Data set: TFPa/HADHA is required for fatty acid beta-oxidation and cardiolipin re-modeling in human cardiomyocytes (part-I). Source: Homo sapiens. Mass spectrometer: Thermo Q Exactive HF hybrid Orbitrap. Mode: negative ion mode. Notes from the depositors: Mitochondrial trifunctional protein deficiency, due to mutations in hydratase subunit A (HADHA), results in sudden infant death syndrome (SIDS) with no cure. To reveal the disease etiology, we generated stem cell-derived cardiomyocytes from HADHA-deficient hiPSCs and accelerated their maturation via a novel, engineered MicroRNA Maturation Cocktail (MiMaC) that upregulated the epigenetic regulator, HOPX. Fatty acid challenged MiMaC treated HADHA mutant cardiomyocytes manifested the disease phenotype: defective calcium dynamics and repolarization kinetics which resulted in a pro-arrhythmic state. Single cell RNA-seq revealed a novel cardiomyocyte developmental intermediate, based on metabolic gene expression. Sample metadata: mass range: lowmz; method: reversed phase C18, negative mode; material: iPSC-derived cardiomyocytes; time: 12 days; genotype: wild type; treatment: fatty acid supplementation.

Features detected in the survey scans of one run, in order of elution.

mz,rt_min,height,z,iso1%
121.0283,12.67,2.8e5,-,-
450.3153,12.67,1.9e5,-,-
187.0969,12.67,1.8e5,-,-
274.0152,12.67,1.6e5,-,-
201.0764,12.67,1.5e5,-,-
111.0188,12.67,1.4e5,-,-
301.9118,12.67,1.3e5,-,-
118.9230,12.67,1.3e5,-,-
131.0702,12.67,1.2e5,-,-
340.9402,12.68,9.3e5,1,23
273.9788,12.68,6.7e5,-,-
272.0961,12.68,5.4e5,-,-
269.0883,12.68,4.3e5,-,-
145.0495,12.68,3.0e5,-,-
218.9308,12.68,3.0e5,-,-
220.0197,12.68,2.8e5,-,-
174.9332,12.68,2.8e5,-,-
142.9431,12.68,2.2e5,-,-
379.2688,12.68,1.8e5,-,-
132.9223,12.68,1.7e5,-,-
130.9506,12.68,1.6e5,-,-
254.9578,12.68,1.6e5,-,-
341.1276,12.68,1.3e5,-,-
189.0763,12.68,1.2e5,-,-
240.1058,12.68,1.2e5,-,-
316.1040,12.68,4.1e5,-,-
132.9662,12.68,3.3e5,-,-
298.1300,12.68,2.3e5,-,-
407.2837,12.68,2.0e5,-,-
595.0484,12.68,1.6e5,-,-
255.0725,12.68,1.5e5,-,-
175.0605,12.68,1.3e5,-,-
157.0109,12.69,8.8e5,-,-
142.9950,12.69,5.9e5,-,-
344.1355,12.69,5.3e5,1,24
166.0321,12.69,4.6e5,-,-
170.0062,12.69,4.0e5,-,-
256.9735,12.69,3.1e5,-,-
159.9852,12.69,2.9e5,-,-
302.0886,12.69,2.3e5,-,-
155.0007,12.69,2.2e5,-,-
173.0059,12.69,2.1e5,-,-
170.9903,12.69,2.1e5,-,-
122.0347,12.69,1.9e5,-,-
171.0267,12.69,1.9e5,-,-
341.1089,12.69,1.9e5,-,-
118.9683,12.69,1.8e5,-,-
320.9350,12.69,1.5e5,-,-
256.0830,12.69,1.5e5,-,-
401.1299,12.69,1.3e5,-,-
258.0801,12.69,1.2e5,-,-
455.0138,12.70,9.7e5,-,-
523.0010,12.70,9.1e5,-,-
240.9783,12.70,5.2e5,-,-
226.9627,12.70,4.9e5,-,-
154.9952,12.70,3.7e5,-,-
102.9556,12.70,2.7e5,-,-
307.0024,12.70,2.4e5,-,-
348.9661,12.70,2.4e5,-,-
270.9749,12.70,2.1e5,-,-
308.9662,12.70,2.0e5,-,-
434.9811,12.70,1.9e5,-,-
187.0091,12.70,1.8e5,-,-
322.9817,12.70,1.7e5,-,-
390.9695,12.70,1.5e5,-,-
404.9848,12.70,1.2e5,-,-
123.0188,12.70,1.2e5,-,-
387.0262,12.71,9.7e5,-,-
299.0062,12.71,5.5e5,-,-
398.9875,12.71,4.4e5,-,-
129.9746,12.71,4.3e5,-,-
284.9905,12.71,4.1e5,-,-
201.0248,12.71,4.1e5,-,-
316.9843,12.71,3.8e5,-,-
384.9722,12.71,3.6e5,-,-
330.9999,12.71,2.9e5,-,-
188.9710,12.71,2.9e5,-,-
125.0419,12.71,2.9e5,-,-
220.9598,12.71,2.8e5,-,-
366.9936,12.71,2.7e5,-,-
302.9628,12.71,1.6e5,-,-
174.9538,12.71,1.5e5,-,-
464.9588,12.71,1.3e5,-,-
212.1296,12.71,6.9e5,-,-
156.9898,12.71,4.7e5,-,-
248.9967,12.71,2.4e5,-,-
166.9928,12.71,2.2e5,-,-
382.9561,12.71,1.3e5,-,-
215.9002,12.71,1.2e5,-,-
116.9332,12.72,7.4e5,-,-
396.9717,12.72,1.3e5,-,-
546.9627,12.72,1.2e5,-,-
123.9009,12.73,3.5e5,-,-
125.8989,12.74,1.6e5,-,-
393.2842,12.74,1.2e5,-,-
159.0124,12.75,1.7e5,-,-
283.9688,12.76,3.5e5,-,-
431.1930,12.76,1.8e5,-,-
282.9481,12.76,1.8e5,-,-
185.9106,12.76,1.5e5,-,-
